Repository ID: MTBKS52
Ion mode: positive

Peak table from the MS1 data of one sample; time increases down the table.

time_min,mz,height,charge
17.25,573.501,3.0e1,-
17.25,304.299,1.4e1,-
17.26,621.607,5.7e1,-
17.26,560.514,4.9e1,-
17.26,546.494,3.8e1,-
17.26,229.140,3.7e1,-
17.26,557.477,2.3e1,-
17.26,503.409,1.6e1,-
17.27,469.921,4.6e1,-
17.27,629.577,4.3e1,-
17.27,570.593,4.1e1,-
17.27,731.720,2.4e1,-
17.27,859.614,1.8e1,-
17.27,637.415,1.8e1,-
17.27,500.504,1.6e1,-
17.27,543.464,1.6e1,-
17.27,454.437,1.3e1,-
17.28,688.669,5.3e1,-
17.28,623.442,4.0e1,-
17.28,714.681,3.8e1,-
17.28,677.680,3.8e1,-
17.28,546.502,3.5e1,-
17.28,570.580,3.4e1,-
17.28,571.490,3.4e1,-
17.28,627.546,3.2e1,-
17.28,102.127,3.1e1,-
17.28,532.481,3.0e1,-
17.28,707.721,2.5e1,-
17.28,707.489,2.0e1,-
17.28,554.431,1.4e1,-
17.28,529.432,1.4e1,-
17.28,686.649,5.0e1,-
17.28,612.634,4.3e1,-
17.28,575.408,3.5e1,-
17.28,494.475,3.5e1,-
17.28,701.667,2.9e1,-
17.28,719.707,2.8e1,-
17.28,331.206,1.5e1,-
17.29,575.524,3.9e1,-
17.29,355.281,3.6e1,-
17.29,401.938,3.4e1,-
17.29,570.479,2.7e1,-
17.29,651.540,2.5e1,-
17.29,673.880,2.4e1,-
17.29,508.929,2.1e1,-
17.29,359.237,1.6e1,-
17.29,569.838,1.5e1,-
17.30,680.694,5.6e1,-
17.30,617.574,5.1e1,-
17.30,182.188,3.4e1,-
17.30,520.482,3.3e1,-
17.30,607.423,2.4e1,-
17.30,597.489,2.0e1,-
17.30,236.985,1.8e1,-
17.30,365.887,1.7e1,-
17.30,839.619,1.2e1,-
17.31,577.542,5.3e1,-
17.31,670.619,4.6e1,-
17.31,537.902,3.2e1,-
17.31,539.532,3.0e1,-
17.31,699.671,1.8e1,-
17.32,572.511,4.4e1,-
17.32,542.568,3.2e1,-
17.32,506.468,2.8e1,-
17.32,746.735,2.4e1,-
17.32,492.460,1.9e1,-
17.32,339.348,1.7e1,-
17.32,576.936,1.2e1,-
17.33,651.647,4.7e1,-
17.33,712.664,3.1e1,-
17.33,146.983,2.6e1,-
17.33,102.088,2.4e1,-
17.34,588.543,5.8e1,-
17.34,706.716,4.4e1,-
17.34,531.380,4.3e1,-
17.34,613.539,3.8e1,-
17.34,611.512,3.2e1,-
17.34,689.681,3.1e1,-
17.34,494.461,2.9e1,-
17.34,525.508,2.7e1,-
17.34,619.446,2.5e1,-
17.34,186.145,2.0e1,-
17.34,605.578,5.6e1,-
17.34,704.688,5.2e1,-
17.34,702.692,4.9e1,-
17.34,523.495,2.8e1,-
17.34,559.504,2.7e1,-
17.34,533.474,2.7e1,-
17.34,796.802,1.7e1,-
17.35,593.569,5.6e1,-
17.35,102.128,3.5e1,-
17.35,654.602,3.4e1,-
17.35,304.974,3.3e1,-
17.35,657.595,3.1e1,-
17.35,802.792,2.6e1,-
17.35,500.519,1.8e1,-
17.35,485.484,1.3e1,-
17.36,524.513,5.8e1,-
17.36,694.684,5.0e1,-
17.36,698.659,3.6e1,-
